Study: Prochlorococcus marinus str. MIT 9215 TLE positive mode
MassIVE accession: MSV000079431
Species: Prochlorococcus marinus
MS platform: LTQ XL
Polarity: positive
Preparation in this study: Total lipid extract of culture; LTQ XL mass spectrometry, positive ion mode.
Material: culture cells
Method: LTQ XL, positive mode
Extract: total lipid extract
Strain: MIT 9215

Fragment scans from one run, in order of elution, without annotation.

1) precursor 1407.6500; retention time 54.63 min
(1263.6737;207);
(1320.8298;218);
(1322.8213;225);
(1337.5770;272);
(1339.8154;587);
(1368.7936;225);
(1373.4878;214);
(1377.9769;837);
(1381.8938;343);
(1383.7034;640);
(1385.2742;999);
(1387.8253;198);
(1394.2567;213);
(1396.8751;228)

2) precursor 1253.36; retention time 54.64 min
(994.7040;405);
(1116.5796;381);
(1155.5417;418);
(1156.7231;570);
(1205.5928;432);
(1208.9282;502);
(1218.1747;924);
(1220.0254;364);
(1222.1182;457);
(1230.1133;546);
(1232.3354;930);
(1234.4596;999);
(1235.3533;716);
(1236.3154;722)

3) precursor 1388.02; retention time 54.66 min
(1087.1858;344);
(1198.7648;407);
(1281.8721;344);
(1317.9739;530);
(1325.2180;369);
(1333.4336;341);
(1355.9033;339);
(1356.6184;504);
(1360.8420;915);
(1362.5605;378);
(1363.2506;380);
(1364.2214;321);
(1368.5409;999);
(1369.3940;327)

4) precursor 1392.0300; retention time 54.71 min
(668.8289;270);
(1076.9734;289);
(1248.9363;375);
(1301.6992;790);
(1303.4612;999);
(1304.3173;302);
(1305.2826;463);
(1326.5134;303);
(1346.3320;664);
(1347.1226;555);
(1357.6335;589);
(1362.6506;279);
(1366.4417;605);
(1378.4358;725)

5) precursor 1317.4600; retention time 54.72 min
(1068.9402;467);
(1182.5544;457);
(1250.0294;754);
(1251.7244;463);
(1256.7395;526);
(1260.9985;631);
(1268.6372;450);
(1282.0580;506);
(1283.7419;564);
(1285.9563;427);
(1293.2574;450);
(1294.4858;757);
(1296.6198;833);
(1298.3436;999)

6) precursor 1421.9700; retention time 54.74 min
(654.0530;117);
(866.0991;117);
(878.0743;191);
(967.0948;78);
(978.0629;411);
(1077.9939;227);
(1078.9749;168);
(1089.9419;687);
(1178.0011;297);
(1179.0620;122);
(1190.0631;728);
(1190.9829;212);
(1290.0173;999);
(1291.0300;112)

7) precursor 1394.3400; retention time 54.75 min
(1210.2225;148);
(1264.4333;150);
(1327.3763;194);
(1338.1857;199);
(1344.7146;176);
(1353.9160;152);
(1359.1775;215);
(1360.2581;162);
(1365.8439;999);
(1367.1726;168);
(1369.7318;923);
(1370.8887;220);
(1372.0977;232);
(1375.1324;171)

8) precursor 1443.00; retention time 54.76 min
(1111.3345;233);
(1200.0562;246);
(1371.7640;368);
(1382.1256;681);
(1387.7930;249);
(1395.5969;329);
(1397.8495;273);
(1401.6409;233);
(1406.9138;999);
(1409.1526;493);
(1418.4069;230);
(1419.9448;674);
(1422.1696;319);
(1422.9916;403)

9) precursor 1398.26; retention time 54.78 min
(1195.5310;178);
(1213.4690;186);
(1241.9512;176);
(1264.1168;190);
(1283.6865;999);
(1306.9259;180);
(1352.1675;283);
(1354.7886;282);
(1362.1791;196);
(1366.4882;260);
(1369.4901;214);
(1371.8728;224);
(1373.2231;211);
(1374.0911;221)

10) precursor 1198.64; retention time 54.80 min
(731.1047;462);
(732.4371;880);
(921.6448;494);
(1006.1213;913);
(1062.7096;830);
(1097.5150;760);
(1106.2295;999);
(1107.4838;691);
(1151.7053;670);
(1163.0074;588);
(1163.7787;902);
(1178.0438;683);
(1179.2172;547);
(1180.5787;737)

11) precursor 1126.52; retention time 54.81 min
(932.7311;199);
(989.4972;402);
(990.6199;558);
(1057.4647;457);
(1058.5769;317);
(1067.2997;323);
(1079.4186;567);
(1081.6455;231);
(1090.9290;259);
(1093.1248;396);
(1095.1084;340);
(1104.5647;999);
(1107.0769;318);
(1108.5332;202)

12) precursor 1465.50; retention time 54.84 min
(1285.0795;188);
(1315.2570;145);
(1370.8579;189);
(1394.4209;899);
(1401.9774;284);
(1406.7687;168);
(1411.9286;187);
(1415.2385;132);
(1419.1802;528);
(1427.9791;572);
(1436.5718;999);
(1437.3749;159);
(1439.2050;269);
(1453.3622;250)

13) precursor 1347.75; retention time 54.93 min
(1178.8037;276);
(1206.0123;307);
(1266.5100;247);
(1277.4407;305);
(1288.4448;285);
(1289.4409;466);
(1297.8011;392);
(1298.9961;253);
(1304.9336;490);
(1315.3278;260);
(1323.1460;999);
(1324.5787;272);
(1327.0027;359);
(1328.8838;269)

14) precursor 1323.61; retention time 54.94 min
(977.9797;40);
(989.9535;25);
(1090.0507;80);
(1107.8926;26);
(1189.9395;152);
(1190.9276;60);
(1198.6934;25);
(1275.7190;32);
(1276.6896;28);
(1286.9753;23);
(1290.5347;78);
(1293.3862;41);
(1301.6685;40);
(1321.9401;999)

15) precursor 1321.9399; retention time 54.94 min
(866.9038;69);
(878.0420;91);
(879.0106;104);
(978.0226;217);
(979.2057;110);
(990.0353;223);
(991.1719;85);
(1069.9863;180);
(1078.0331;340);
(1078.8804;69);
(1089.9874;591);
(1091.1176;131);
(1189.9861;999);
(1190.9700;139)

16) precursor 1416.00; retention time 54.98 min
(807.1539;105);
(1221.1553;117);
(1278.4819;96);
(1327.8064;103);
(1337.7737;98);
(1360.1332;121);
(1368.4302;999);
(1382.4102;357);
(1385.8533;655);
(1386.8275;670);
(1387.4640;303);
(1390.8408;89);
(1392.6586;184);
(1393.4919;170)

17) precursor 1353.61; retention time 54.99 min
(1166.6769;402);
(1275.6987;334);
(1276.5850;425);
(1283.3591;517);
(1284.5615;304);
(1285.3566;296);
(1300.1708;438);
(1312.3337;341);
(1318.7229;632);
(1324.4458;584);
(1328.6980;999);
(1331.8821;382);
(1333.3113;926);
(1336.7047;436)

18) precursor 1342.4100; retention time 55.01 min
(1205.9058;346);
(1209.6367;528);
(1272.8044;347);
(1281.4541;999);
(1284.5262;471);
(1300.3181;353);
(1306.2388;621);
(1307.0312;351);
(1309.3074;762);
(1312.0482;345);
(1315.0215;688);
(1322.5854;667);
(1323.4487;743);
(1328.5360;376)

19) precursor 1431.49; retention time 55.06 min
(587.1140;394);
(1217.6498;311);
(1331.4637;310);
(1342.2917;384);
(1362.4133;379);
(1381.6553;323);
(1387.7773;634);
(1389.6860;333);
(1395.0381;413);
(1398.6450;637);
(1401.8668;999);
(1404.1429;366);
(1407.3546;416);
(1407.9999;397)

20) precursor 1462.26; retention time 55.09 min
(1250.2793;173);
(1305.9026;164);
(1326.5762;277);
(1358.1401;266);
(1366.7703;175);
(1385.1172;195);
(1396.9886;999);
(1415.8820;175);
(1429.8392;316);
(1432.6796;661);
(1433.3551;169);
(1435.9897;167);
(1437.4684;263);
(1440.7885;365)

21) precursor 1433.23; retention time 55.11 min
(1328.6478;126);
(1337.2795;141);
(1339.0922;359);
(1339.9199;168);
(1349.2498;160);
(1361.7911;183);
(1363.0325;140);
(1385.0403;168);
(1394.8077;153);
(1400.8417;999);
(1401.6029;150);
(1411.5016;204);
(1414.1212;448);
(1415.3461;124)

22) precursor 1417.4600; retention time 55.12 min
(1184.4868;274);
(1270.0081;164);
(1293.8220;143);
(1349.9683;999);
(1359.0859;134);
(1365.5673;479);
(1367.0613;235);
(1382.3035;171);
(1385.5403;231);
(1388.7664;477);
(1394.2802;164);
(1395.2108;165);
(1396.8478;136);
(1397.4524;134)

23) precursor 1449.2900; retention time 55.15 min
(1043.5903;357);
(1239.7041;445);
(1360.8418;477);
(1366.5778;372);
(1379.5847;699);
(1382.8137;543);
(1394.1647;435);
(1400.1100;330);
(1409.8033;519);
(1411.9521;566);
(1413.7550;554);
(1420.3146;837);
(1423.6653;999);
(1433.0563;371)

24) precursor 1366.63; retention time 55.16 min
(1092.6528;550);
(1227.8923;765);
(1263.0929;614);
(1270.3364;870);
(1280.4631;590);
(1319.3408;999);
(1329.3345;879);
(1331.5786;514);
(1334.7308;702);
(1341.2666;823);
(1343.8038;599);
(1345.1051;498);
(1345.8096;663);
(1347.2361;543)

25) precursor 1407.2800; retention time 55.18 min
(1318.8456;235);
(1328.7507;339);
(1337.3129;283);
(1342.6292;999);
(1351.9064;249);
(1360.6860;273);
(1367.4225;224);
(1369.6233;331);
(1371.7704;345);
(1379.0396;246);
(1382.1760;327);
(1383.4502;225);
(1385.1154;214);
(1386.3619;386)

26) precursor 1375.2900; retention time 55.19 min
(1088.1562;187);
(1239.0668;163);
(1240.2344;189);
(1263.4698;999);
(1276.6974;160);
(1281.3260;175);
(1317.7583;712);
(1319.2235;198);
(1328.5347;163);
(1337.6626;167);
(1342.9563;170);
(1352.1711;606);
(1353.5565;242);
(1355.0254;581)

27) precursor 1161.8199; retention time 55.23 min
(928.8326;449);
(1024.3033;458);
(1025.1782;464);
(1073.6775;643);
(1086.1448;506);
(1092.3093;652);
(1093.6986;488);
(1094.4807;389);
(1114.5081;379);
(1115.4777;506);
(1124.5056;511);
(1126.4769;999);
(1142.3457;394);
(1144.5471;928)

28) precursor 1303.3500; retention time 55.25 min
(1187.6155;379);
(1225.6587;384);
(1233.6909;502);
(1236.8120;427);
(1263.6371;567);
(1266.4016;343);
(1267.6453;999);
(1269.2054;312);
(1272.8431;500);
(1274.3220;546);
(1279.2167;381);
(1280.2681;321);
(1281.3672;641);
(1284.2358;485)

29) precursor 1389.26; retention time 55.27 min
(1219.6140;262);
(1233.8794;222);
(1239.3558;248);
(1318.7126;228);
(1322.1943;250);
(1327.2842;283);
(1337.3867;265);
(1338.3397;350);
(1353.2490;233);
(1360.6675;370);
(1363.9280;302);
(1364.9816;387);
(1367.5806;999);
(1369.2517;334)

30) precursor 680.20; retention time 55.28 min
(542.7681;393);
(544.8356;293);
(552.7601;152);
(562.7990;182);
(594.7844;156);
(610.8283;999);
(611.8145;248);
(612.7640;805);
(620.6415;304);
(622.6610;318);
(632.7851;180);
(633.8917;189);
(661.5433;192);
(663.3962;343)
